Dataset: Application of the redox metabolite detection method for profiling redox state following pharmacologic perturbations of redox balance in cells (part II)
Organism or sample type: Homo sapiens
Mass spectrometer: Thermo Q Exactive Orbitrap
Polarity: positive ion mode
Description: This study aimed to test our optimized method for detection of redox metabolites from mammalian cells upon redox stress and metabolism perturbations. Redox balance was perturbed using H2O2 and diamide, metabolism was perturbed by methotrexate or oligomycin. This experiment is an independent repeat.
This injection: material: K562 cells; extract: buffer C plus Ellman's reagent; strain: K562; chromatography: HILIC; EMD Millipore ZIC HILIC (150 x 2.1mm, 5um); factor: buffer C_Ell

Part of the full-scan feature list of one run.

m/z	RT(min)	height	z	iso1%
184.181	5.31	1.5e5	-	-
123.092	5.31	1.5e5	-	-
718.572	5.31	1.5e5	-	-
235.169	5.31	1.4e5	-	-
174.112	5.31	1.3e5	-	-
227.102	5.31	1.3e5	-	-
330.059	5.31	1.3e5	-	-
179.107	5.31	1.2e5	-	-
174.055	5.31	1.2e5	-	-
191.164	5.31	1.2e5	-	-
509.217	5.31	1.2e5	-	-
208.064	5.31	1.2e5	-	-
488.358	5.31	1.1e5	-	-
426.304	5.31	1.0e5	-	-
184.073	5.31	1.0e5	-	-
236.124	5.31	8.8e4	-	-
205.086	5.31	8.6e4	-	-
294.054	5.31	8.3e4	-	-
170.129	5.31	7.7e4	-	-
92.990	5.31	7.5e4	-	-
304.248	5.31	7.5e4	-	-
92.989	5.31	7.0e4	-	-
92.110	5.35	7.2e5	-	-
245.149	5.35	4.8e5	-	-
86.099	5.35	4.7e5	-	-
782.960	5.35	4.7e5	1	41
852.887	5.35	4.0e5	-	-
313.142	5.35	3.7e5	-	-
166.053	5.35	3.7e5	-	-
386.989	5.35	3.1e5	-	-
194.117	5.35	3.1e5	-	-
758.567	5.35	2.9e5	-	-
231.074	5.35	2.8e5	-	-
114.055	5.35	2.7e5	-	-
706.536	5.35	2.1e5	1	47
560.046	5.35	1.9e5	-	-
140.070	5.35	1.6e5	-	-
131.895	5.35	1.6e5	-	-
86.118	5.35	1.6e5	-	-
234.185	5.35	1.5e5	-	-
